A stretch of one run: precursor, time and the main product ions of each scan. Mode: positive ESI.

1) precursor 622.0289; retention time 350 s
184.0726	24
196.9692	7
217.0220	7
243.9323	11
259.8980	9
284.9409	7
322.8872	7
342.8633	7
348.0135	9
349.9627	7
360.3200	7
368.7689	9
395.9663	8
397.8020	6
415.9186	8
419.2858	7
421.4279	8
446.8479	11
476.0025	7
477.9831	6
501.7743	9
520.8303	8
533.9891	7
539.9976	16
540.0356	7
543.1807	8
558.0122	7
566.1009	7
570.3715	7
573.3416	7
574.9712	7
579.8841	7
601.9179	11
619.4402	18
620.4276	11
622.0319	100

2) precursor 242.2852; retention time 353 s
135.9869	3
139.9907	3
153.8823	2
163.0026	3
192.9037	3
194.9120	3
200.2050	7
202.8950	7
206.1291	7
212.9221	3
220.8840	5
224.9334	3
229.9640	5
231.9006	5
236.9229	3
238.9234	3
242.2877	100

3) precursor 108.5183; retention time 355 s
86.0079	18
87.0026	37
88.0032	29
90.9879	46
96.0086	100
97.0146	50
98.0118	37
99.9473	34

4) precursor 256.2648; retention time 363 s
100.9868	2
123.1200	4
142.9980	4
155.9729	6
156.8979	6
160.9557	6
175.0417	3
186.9205	5
192.0058	6
213.9229	6
214.2111	5
221.1941	4
225.8935	4
231.9118	4
233.0111	3
233.9025	16
233.9357	4
234.8789	4
235.8970	5
249.9098	3
250.9076	4
251.8802	4
251.9044	8
253.8660	4
256.2655	100

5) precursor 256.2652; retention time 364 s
115.9660	13
144.1392	6
151.9464	9
155.9706	6
168.9856	4
203.8870	7
220.9357	9
226.8933	8
228.9030	11
228.9308	7
231.8955	6
231.9757	7
233.9008	13
235.9044	9
239.1543	13
239.8560	8
251.9068	26
254.0764	4
256.2676	100

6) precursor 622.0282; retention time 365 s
184.0723	8
210.9257	7
220.9921	8
252.9190	7
263.0168	7
272.9389	9
306.9867	9
322.7489	10
331.9614	12
332.8842	7
350.9552	7
359.2465	7
362.8877	9
365.7715	7
393.3817	8
394.8503	12
397.8637	11
431.0710	7
432.6951	8
433.9742	8
459.0281	12
472.9695	8
475.9866	8
480.7494	8
490.0087	11
499.8248	9
512.0756	8
515.3234	11
516.7182	14
536.8369	7
540.0017	17
551.0113	8
582.2859	8
587.3630	8
620.3573	13
622.0302	100

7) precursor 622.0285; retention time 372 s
85.1022	8
128.0261	9
180.9209	5
210.9211	9
247.1998	6
289.9526	9
291.9485	5
292.9445	6
301.8420	6
321.1627	5
321.8962	6
334.7765	6
351.1790	7
353.2198	6
378.8747	8
388.0017	7
416.7462	8
426.3373	6
445.6707	6
461.9113	8
493.9795	8
498.8327	6
516.6089	6
531.2200	7
535.6849	6
540.0074	16
558.0251	6
562.4977	8
567.7096	7
576.9409	6
577.9754	7
579.8564	8
587.1722	6
619.3795	15
619.4396	8
622.0261	100

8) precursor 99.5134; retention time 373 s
76.9363	16
87.0040	28
88.0063	29
88.9074	16
90.9416	12
96.0078	25
97.0112	100
98.0099	12

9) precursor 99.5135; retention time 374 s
87.0009	33
89.9365	9
97.0112	100
98.0071	17

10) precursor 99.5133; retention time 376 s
87.0036	33
88.0047	56
96.9790	15
97.0100	100
97.0294	15
97.1134	11

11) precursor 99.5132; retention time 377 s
74.9372	15
87.0032	53
97.0094	100
98.0083	51

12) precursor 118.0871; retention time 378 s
76.9339	8
118.0863	100

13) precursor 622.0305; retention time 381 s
160.9105	6
207.9366	6
213.9483	6
229.0648	10
234.9237	6
267.1613	8
270.0047	6
278.0400	6
287.9456	6
299.1914	7
333.9583	6
353.9524	8
377.0183	6
391.0895	7
393.9649	7
411.9787	9
433.9692	7
455.9890	8
475.2819	7
475.9941	8
477.9833	7
534.4237	7
535.6765	7
540.0040	6
541.8259	6
548.8126	7
550.7431	7
557.6455	9
558.0195	9
560.1938	6
579.0421	6
586.5997	9
590.7525	6
619.3723	11
620.4380	6
622.0282	100

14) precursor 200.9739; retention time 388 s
82.0729	33
98.9771	43
128.9537	40
146.9572	18
155.9757	43
159.9652	35
170.1253	40
176.8971	25
176.9782	100
177.9529	85
178.8179	45
182.0293	33
182.9648	32
187.7891	25
188.1282	33
190.0207	32
193.9549	63
195.9958	52
197.1339	42
199.1405	60
200.9776	97

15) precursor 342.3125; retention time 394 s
83.0877	6
121.1040	6
131.0516	4
138.1339	6
139.1112	6
140.1169	5
153.1232	7
159.0767	4
169.1609	5
191.1643	6
201.0093	4
209.1954	5
226.2322	7
245.2324	7
247.2414	11
265.2226	4
265.2460	7
282.2793	100
283.2860	31
292.7414	7
301.2546	31
301.7371	5
302.2551	4
310.2677	6
310.8717	6
322.8645	5
340.2955	4

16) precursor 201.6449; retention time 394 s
155.9759	32
156.9746	30
158.9539	56
159.9679	79
167.0638	33
171.0060	30
171.0473	47
178.8037	97
182.9628	33
188.1387	36
190.1367	100
199.1387	42

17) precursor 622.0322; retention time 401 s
95.0849	7
139.0061	6
144.0032	9
190.9771	6
203.0521	6
245.0313	7
247.9362	7
264.9331	6
272.9398	8
283.0826	7
291.9424	7
294.9376	6
331.9415	9
334.8337	8
339.8546	6
343.1958	10
352.9484	7
353.2097	11
357.8815	6
361.1893	6
373.9615	11
400.9569	7
413.9809	9
458.7493	6
467.7481	6
469.0030	6
516.7880	6
530.2352	7
540.0040	14
551.9601	9
558.0284	10
568.7459	7
619.5625	7
620.2293	6
620.3646	10
622.0311	100

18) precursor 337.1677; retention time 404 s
120.9774	7
131.0008	13
132.0052	11
139.8842	8
140.9847	11
142.9834	8
144.9928	10
145.0159	15
157.0157	25
164.9875	8
167.0354	15
174.9937	23
179.0147	7
183.1694	11
185.0242	14
189.0043	15
192.0267	8
199.0251	12
203.0263	11
211.0285	13
213.0138	9
213.7751	7
219.0697	9
227.0058	8
228.9509	12
243.0562	8
251.0957	12
258.1177	7
265.1067	10
292.8502	8
327.0755	10
333.8393	11
335.1449	9
335.1660	12
335.3120	8
337.1673	100

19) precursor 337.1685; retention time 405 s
142.9871	8
150.9751	8
152.9937	9
153.9920	7
156.9946	9
163.0094	8
163.9907	8
167.0014	17
167.0645	11
170.0121	15
172.9926	8
174.9923	12
183.0086	7
183.0758	8
185.0106	13
186.9869	11
189.0055	45
190.0120	11
190.9958	9
199.0392	8
201.0216	9
203.0236	8
205.0237	10
208.0378	7
211.0650	7
219.0354	9
225.0406	11
231.0267	13
240.1047	8
276.9193	10
292.8426	7
333.1333	9
335.1381	18
335.1664	16
335.2467	11
337.1685	100

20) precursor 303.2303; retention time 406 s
74.9308	8
119.9578	4
130.9313	7
147.1107	8
162.9018	5
167.1050	10
192.9721	7
200.8947	8
221.1450	10
231.8612	9
242.9628	6
260.9086	6
262.8361	11
272.9220	5
275.9973	10
280.0735	11
284.1383	6
299.8538	7
301.1395	5
301.1937	9
303.2346	100

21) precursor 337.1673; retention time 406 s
112.9892	7
128.9893	16
155.0179	6
165.0569	6
167.0113	6
169.0122	6
170.0347	12
174.9958	6
178.9717	6
179.0072	6
181.0543	8
183.0323	21
184.0163	7
185.0115	13
189.0094	17
191.0267	9
197.0531	15
199.0023	9
201.0215	9
203.0191	6
215.0196	13
219.0242	14
226.0509	10
226.9076	6
227.0384	7
233.0972	6
240.0439	9
243.0480	7
245.2283	6
259.1566	8
260.1660	11
293.8862	6
305.1478	10
312.8755	6
335.1537	15
337.1675	100

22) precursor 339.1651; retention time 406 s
80.0234	11
114.0919	11
131.0002	8
140.9886	10
142.9753	8
144.9946	8
153.0303	8
155.0033	15
163.0074	8
164.9895	8
174.9880	20
176.9909	8
183.0327	14
184.9815	9
185.0458	10
189.0047	35
199.0281	9
200.9446	9
203.0182	11
204.0295	8
207.0727	9
209.0637	8
210.9255	8
213.0262	8
216.0242	8
229.0031	10
270.8558	8
275.9193	9
310.8459	8
319.1923	10
335.1526	17
336.1722	9
337.1069	18
337.1636	100
337.2025	44
339.1654	59

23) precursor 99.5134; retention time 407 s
88.0039	93
88.0234	20
96.0093	16
97.0111	100

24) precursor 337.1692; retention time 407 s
116.9860	10
152.9755	9
156.9544	11
157.0225	11
167.0118	12
169.0155	9
171.0314	13
183.0357	13
185.0513	13
186.9864	13
189.0018	16
190.0046	8
190.9980	26
195.0463	9
201.0059	15
205.0267	16
212.0073	9
217.0184	11
219.0723	11
221.0931	12
222.8875	11
253.0818	9
271.8714	11
293.2643	11
298.8106	11
302.9695	9
308.8629	9
312.8515	10
315.8804	9
318.9314	9
323.1276	9
328.8630	14
329.8053	11
335.1637	19
335.2330	9
337.1664	100

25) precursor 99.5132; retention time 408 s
78.9983	31
87.0069	27
88.0033	61
89.0030	34
96.0099	69
97.0096	100
97.1358	31
98.0076	27

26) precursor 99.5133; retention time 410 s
79.0191	9
88.0061	42
96.0107	41
97.0109	100
97.0676	8

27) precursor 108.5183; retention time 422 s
78.0000	40
87.0035	73
89.0096	33
95.0155	55
95.9955	21
96.0089	100
96.1280	23
98.0142	65
99.0112	37
104.1052	16
105.0229	63

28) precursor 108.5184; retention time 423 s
78.0003	91
86.0063	66
87.0021	100
88.0026	66
88.0235	32

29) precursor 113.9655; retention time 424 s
89.0040	27
90.0461	11
92.9464	12
99.0074	37
100.0091	33
106.9977	27
108.0097	26
108.9572	19
109.0108	11
113.9639	100

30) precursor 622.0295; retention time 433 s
82.9382	6
117.0900	4
143.0000	4
160.9220	7
174.8792	5
176.1413	4
180.9187	7
190.9042	5
240.8815	5
309.9566	7
349.9738	6
366.7209	10
370.9127	6
395.9596	5
399.7427	5
401.0607	6
424.7512	6
435.7767	7
457.9991	7
459.2625	6
470.1400	6
477.9729	5
535.6553	5
538.6980	4
540.0159	7
548.1746	6
555.6832	4
556.5135	12
558.0053	10
558.4354	8
569.3989	6
578.1503	5
587.6098	7
619.3658	20
620.3642	9
622.0316	100

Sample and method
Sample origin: Mus musculus
Acquired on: maXis
This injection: material: serum; treatment: saline, Streptococcus
Project: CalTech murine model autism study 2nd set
